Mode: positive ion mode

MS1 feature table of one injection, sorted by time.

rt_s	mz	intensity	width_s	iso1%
331	151.034	8.0e3	114	-
332	258.278	7.8e3	2	-
332	357.277	2.0e4	3	26
332	531.267	9.4e3	3	29
333	272.200	1.4e4	3	-
333	255.942	1.1e4	2	-
333	318.299	9.0e3	2	-
333	459.379	7.5e3	3	33
334	288.200	9.2e3	3	17
335	255.945	1.1e4	3	-
336	426.261	1.2e4	3	-
337	175.132	8.0e3	3	-
337	382.317	1.5e4	3	19
337	104.106	4.5e4	3	5
337	253.633	4.1e4	2	22
337	490.290	2.0e4	3	23
337	282.277	1.8e4	3	20
337	552.261	1.0e4	3	27
337	254.131	1.0e4	3	-
337	262.637	8.8e3	3	-
337	295.607	6.0e3	3	33
337	468.531	5.8e3	2	-
338	357.278	1.4e4	2	23
339	263.201	2.8e4	3	-
340	255.945	1.1e4	9	-
340	239.966	8.0e3	7	-
340	518.325	9.4e3	3	26
340	350.255	5.9e3	5	-
341	231.907	5.8e3	11	-
341	494.322	4.6e4	3	22
341	266.638	1.3e4	2	-
341	542.323	1.1e4	3	30
341	229.269	7.6e3	3	-
342	711.461	8.0e3	3	41
343	284.292	3.6e4	3	12
343	266.284	1.1e4	2	-
343	306.296	6.1e3	2	19
343	322.270	5.8e4	2	17
343	252.269	2.6e4	3	19
343	282.583	2.4e4	2	-
343	264.268	2.1e4	3	-
343	384.240	7.5e3	2	27
344	289.143	6.7e4	2	13
345	149.058	9.4e3	3	-
346	416.338	3.5e4	3	22
346	512.332	6.2e3	3	-
346	452.278	5.7e4	2	19
346	447.181	7.2e3	3	19
346	410.266	6.1e3	3	22
347	242.282	1.4e4	3	-
347	245.615	8.0e3	3	24
347	242.285	1.4e4	3	15
348	308.617	1.3e4	2	34
348	300.626	5.4e3	4	23
348	516.306	5.5e4	3	22
348	494.550	3.0e4	2	5
348	578.276	2.3e4	3	28
348	308.614	1.2e4	3	35
348	258.650	9.5e3	3	33
348	595.265	7.8e3	3	28
349	239.966	7.6e3	5	-
349	258.278	1.2e4	3	17
350	255.193	3.0e4	3	-
350	482.322	1.8e4	3	23
350	304.301	1.4e4	3	22
351	277.236	9.3e3	3	-
351	322.295	6.8e3	3	18
351	498.353	5.6e3	3	26
351	256.299	5.5e3	4	21
351	255.945	1.0e4	13	-
352	343.245	3.3e4	3	18
352	321.265	1.9e4	3	-
352	511.158	1.5e4	3	23
352	538.352	7.7e3	3	28
352	321.261	1.8e4	3	-
352	527.130	1.0e4	3	25
352	371.265	5.4e3	23	-
352	284.295	1.7e4	2	19
352	399.768	6.3e3	48	-
353	337.272	9.4e3	3	-
353	255.942	9.1e3	2	-
353	659.246	5.7e3	4	40
353	478.294	1.4e4	3	28
353	415.352	1.3e4	3	26
353	391.243	5.4e3	7	22
354	361.272	1.2e4	4	29
354	502.293	1.9e4	3	27
354	568.339	1.7e4	3	30
354	279.647	4.3e4	3	26
354	542.320	1.9e4	2	27
354	604.293	7.3e3	3	36
354	303.648	5.9e3	3	28
355	215.092	5.5e3	68	-
355	545.340	1.2e4	3	-
355	544.339	5.0e4	3	25
355	291.646	1.5e4	3	33
355	566.323	5.6e3	2	-
356	442.350	2.7e4	3	24
356	291.196	5.9e3	3	-
356	440.276	9.9e3	3	22
